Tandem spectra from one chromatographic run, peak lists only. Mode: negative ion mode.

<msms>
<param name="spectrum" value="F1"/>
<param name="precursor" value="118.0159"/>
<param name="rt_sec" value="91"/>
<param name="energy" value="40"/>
<MZ>66.0099 90.0097 100.9260 118.0159</MZ>
<y>6 18 100 65</y>
</msms>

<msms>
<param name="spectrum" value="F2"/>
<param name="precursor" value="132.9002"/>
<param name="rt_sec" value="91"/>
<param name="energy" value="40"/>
<MZ>82.0647 97.9319 132.9003</MZ>
<y>4 5 100</y>
</msms>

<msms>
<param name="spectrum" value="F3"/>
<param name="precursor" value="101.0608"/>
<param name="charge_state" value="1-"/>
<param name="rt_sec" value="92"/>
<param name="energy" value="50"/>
<MZ>100.9261 100.9338 100.9460 101.0608</MZ>
<y>7 7 25 100</y>
</msms>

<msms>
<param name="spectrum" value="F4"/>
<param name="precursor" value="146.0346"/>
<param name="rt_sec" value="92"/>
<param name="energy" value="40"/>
<MZ>58.9058 61.9883 65.0224 66.0097 92.0127 117.0206 118.0163 119.0240 146.0363</MZ>
<y>8 71 7 100 8 9 24 27 96</y>
</msms>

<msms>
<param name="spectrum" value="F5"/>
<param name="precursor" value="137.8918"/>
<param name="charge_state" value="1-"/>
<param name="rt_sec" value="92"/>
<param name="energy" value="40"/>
<MZ>56.3504 61.4721 72.7997 108.0218 137.8919</MZ>
<y>6 5 5 6 100</y>
</msms>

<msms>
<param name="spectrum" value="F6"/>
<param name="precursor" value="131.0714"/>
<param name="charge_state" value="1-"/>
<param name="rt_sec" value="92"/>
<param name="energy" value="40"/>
<MZ>59.0140 131.0714</MZ>
<y>70 100</y>
</msms>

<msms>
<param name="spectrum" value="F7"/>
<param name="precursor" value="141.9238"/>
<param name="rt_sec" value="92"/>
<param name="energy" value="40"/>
<MZ>50.0477 54.0831 59.0138 60.0172 73.0487 88.1078 99.9259 102.8581 141.9238</MZ>
<y>3 3 33 30 3 4 32 3 100</y>
</msms>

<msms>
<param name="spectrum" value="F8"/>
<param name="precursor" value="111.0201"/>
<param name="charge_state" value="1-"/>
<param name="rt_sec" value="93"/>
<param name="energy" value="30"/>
<MZ>110.9761 111.0005 111.0097 111.0204 111.0317</MZ>
<y>33 28 33 100 40</y>
</msms>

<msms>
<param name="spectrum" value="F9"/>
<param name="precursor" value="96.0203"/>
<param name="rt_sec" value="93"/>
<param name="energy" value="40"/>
<MZ>64.8990 89.6708 96.0203</MZ>
<y>2 2 100</y>
</msms>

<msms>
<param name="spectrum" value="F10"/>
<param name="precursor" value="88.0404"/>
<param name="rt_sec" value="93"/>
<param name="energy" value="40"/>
<MZ>88.0404</MZ>
<y>100</y>
</msms>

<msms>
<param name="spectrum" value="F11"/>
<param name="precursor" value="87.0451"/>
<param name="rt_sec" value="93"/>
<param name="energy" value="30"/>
<MZ>62.0114 67.8052 87.0451</MZ>
<y>9 7 100</y>
</msms>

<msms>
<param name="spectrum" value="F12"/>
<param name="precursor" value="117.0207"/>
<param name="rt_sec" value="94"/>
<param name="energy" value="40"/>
<MZ>99.9259 117.0209</MZ>
<y>100 14</y>
</msms>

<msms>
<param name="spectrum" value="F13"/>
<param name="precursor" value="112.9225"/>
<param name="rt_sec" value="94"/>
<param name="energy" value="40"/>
<MZ>68.9958 69.0348 106.9214 112.9228</MZ>
<y>100 6 5 14</y>
</msms>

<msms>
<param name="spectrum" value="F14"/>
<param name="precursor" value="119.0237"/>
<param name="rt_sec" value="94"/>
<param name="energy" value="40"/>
<MZ>61.9884 66.0098 76.9700 92.0132 93.0209 94.9808 101.0065 101.9240</MZ>
<y>17 100 80 24 25 21 11 44</y>
</msms>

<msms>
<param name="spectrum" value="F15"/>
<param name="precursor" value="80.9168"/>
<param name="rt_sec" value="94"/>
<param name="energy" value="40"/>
<MZ>80.9168 80.9902 81.0050</MZ>
<y>100 8 11</y>
</msms>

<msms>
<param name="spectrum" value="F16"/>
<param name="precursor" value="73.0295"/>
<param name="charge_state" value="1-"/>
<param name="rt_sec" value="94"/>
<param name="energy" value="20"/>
<MZ>58.6556</MZ>
<y>100</y>
</msms>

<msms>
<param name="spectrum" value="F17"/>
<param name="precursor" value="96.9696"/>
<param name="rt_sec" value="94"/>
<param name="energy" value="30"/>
<MZ>78.9590 85.1951 96.9699</MZ>
<y>91 37 100</y>
</msms>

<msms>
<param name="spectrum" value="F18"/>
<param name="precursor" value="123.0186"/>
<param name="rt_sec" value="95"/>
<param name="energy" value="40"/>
<MZ>66.0097 94.9938 123.0191</MZ>
<y>13 14 100</y>
</msms>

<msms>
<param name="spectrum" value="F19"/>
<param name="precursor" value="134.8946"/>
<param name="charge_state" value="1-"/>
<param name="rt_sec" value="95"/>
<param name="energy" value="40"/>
<MZ>66.0098 92.0251 93.0207 99.9258 108.0317 134.8947</MZ>
<y>4 1 2 4 1 100</y>
</msms>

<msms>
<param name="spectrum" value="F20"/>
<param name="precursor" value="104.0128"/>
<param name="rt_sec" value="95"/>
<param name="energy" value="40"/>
<MZ>55.6144 61.7225 104.0129</MZ>
<y>5 5 100</y>
</msms>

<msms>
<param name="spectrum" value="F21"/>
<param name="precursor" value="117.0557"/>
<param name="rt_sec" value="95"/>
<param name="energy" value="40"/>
<MZ>71.0503 90.0098 99.9258 117.0557</MZ>
<y>6 4 100 8</y>
</msms>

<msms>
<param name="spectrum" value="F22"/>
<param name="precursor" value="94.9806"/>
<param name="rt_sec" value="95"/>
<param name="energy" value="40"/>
<MZ>76.9702 94.9808</MZ>
<y>100 89</y>
</msms>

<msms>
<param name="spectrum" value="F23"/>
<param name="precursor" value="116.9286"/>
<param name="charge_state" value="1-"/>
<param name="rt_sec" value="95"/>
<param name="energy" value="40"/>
<MZ>66.0099 90.0097 100.9260</MZ>
<y>28 100 85</y>
</msms>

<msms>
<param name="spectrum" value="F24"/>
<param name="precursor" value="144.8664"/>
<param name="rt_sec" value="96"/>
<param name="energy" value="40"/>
<MZ>66.0097 83.9753 106.8954 117.0203 144.8668</MZ>
<y>100 23 17 30 34</y>
</msms>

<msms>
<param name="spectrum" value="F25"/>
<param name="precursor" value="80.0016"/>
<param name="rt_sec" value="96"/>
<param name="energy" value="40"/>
<MZ>52.9664 53.7645 55.3846 63.5006 80.0016</MZ>
<y>16 17 17 15 100</y>
</msms>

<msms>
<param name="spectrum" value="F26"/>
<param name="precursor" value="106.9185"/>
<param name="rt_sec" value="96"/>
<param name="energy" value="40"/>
<MZ>90.9234 101.9080 106.9184</MZ>
<y>7 2 100</y>
</msms>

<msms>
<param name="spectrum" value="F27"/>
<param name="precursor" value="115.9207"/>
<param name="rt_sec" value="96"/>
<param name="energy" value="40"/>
<MZ>52.0799 99.9256 115.9206</MZ>
<y>3 30 100</y>
</msms>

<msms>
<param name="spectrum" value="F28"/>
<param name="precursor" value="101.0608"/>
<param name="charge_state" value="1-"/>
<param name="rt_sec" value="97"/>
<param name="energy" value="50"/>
<MZ>56.4234 58.5166 72.9278 82.0558 82.7013 94.7670 101.0608</MZ>
<y>4 4 4 4 4 4 100</y>
</msms>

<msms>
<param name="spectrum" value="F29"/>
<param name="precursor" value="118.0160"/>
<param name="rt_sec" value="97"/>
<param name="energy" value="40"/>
<MZ>66.0101 90.0097 100.9258 118.0158</MZ>
<y>8 32 22 100</y>
</msms>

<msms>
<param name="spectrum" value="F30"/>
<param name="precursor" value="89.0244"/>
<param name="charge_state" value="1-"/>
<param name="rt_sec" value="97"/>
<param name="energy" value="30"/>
<MZ>50.2055 59.7010 66.7204 89.0244</MZ>
<y>6 6 6 100</y>
</msms>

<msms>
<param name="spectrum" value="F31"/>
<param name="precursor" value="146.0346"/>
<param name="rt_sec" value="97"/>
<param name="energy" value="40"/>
<MZ>61.9884 66.0099 92.0128 118.0164 119.0242 146.0357</MZ>
<y>100 59 5 12 17 55</y>
</msms>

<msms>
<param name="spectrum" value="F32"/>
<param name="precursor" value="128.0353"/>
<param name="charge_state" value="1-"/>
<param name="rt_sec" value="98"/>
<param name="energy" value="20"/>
<MZ>92.8941 128.0354</MZ>
<y>5 100</y>
</msms>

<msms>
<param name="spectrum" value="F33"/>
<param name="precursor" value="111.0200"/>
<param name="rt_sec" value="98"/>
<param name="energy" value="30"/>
<MZ>68.0258 111.0202</MZ>
<y>15 100</y>
</msms>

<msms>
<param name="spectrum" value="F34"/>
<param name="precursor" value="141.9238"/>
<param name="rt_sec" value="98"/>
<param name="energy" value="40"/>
<MZ>59.0137 60.0172 99.9257 141.9236</MZ>
<y>27 22 38 100</y>
</msms>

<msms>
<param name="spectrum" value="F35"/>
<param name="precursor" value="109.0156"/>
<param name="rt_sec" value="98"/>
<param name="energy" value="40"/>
<MZ>51.2668 54.2415 57.2666 57.3850 57.6945 66.0097 109.0156</MZ>
<y>6 6 5 5 5 8 100</y>
</msms>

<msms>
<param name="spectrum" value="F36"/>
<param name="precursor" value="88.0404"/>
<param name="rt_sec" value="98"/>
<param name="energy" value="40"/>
<MZ>52.4824 88.0404</MZ>
<y>17 100</y>
</msms>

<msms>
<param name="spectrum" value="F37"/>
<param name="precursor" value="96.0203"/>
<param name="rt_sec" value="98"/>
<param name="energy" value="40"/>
<MZ>51.2701 80.5782 96.0204</MZ>
<y>2 2 100</y>
</msms>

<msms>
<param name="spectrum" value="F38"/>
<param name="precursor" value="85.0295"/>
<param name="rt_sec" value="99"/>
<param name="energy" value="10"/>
<MZ>57.0249 85.0295</MZ>
<y>9 100</y>
</msms>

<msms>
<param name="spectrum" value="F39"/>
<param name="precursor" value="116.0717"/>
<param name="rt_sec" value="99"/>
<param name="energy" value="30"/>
<MZ>76.0729 99.9259 116.0719</MZ>
<y>7 100 59</y>
</msms>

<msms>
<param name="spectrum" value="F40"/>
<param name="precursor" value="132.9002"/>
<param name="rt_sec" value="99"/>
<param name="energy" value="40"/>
<MZ>111.8708 132.9002</MZ>
<y>4 100</y>
</msms>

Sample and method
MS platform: Thermo Orbitrap Exploris 120
Sample: run type: pooled QC; material: Colon; chromatography: HILIC; Atlantis Premier BEH Z-HILIC Column (2.1 × 100 mm, 1.7 μm)
Project: Metabolic Flux Analysis of Glycolysis and the Pentose Phosphate Pathway Using U-¹³C-Glucose Stable Isotope Tracing in WT type and TIGAR-knockout HIEC-6 cells
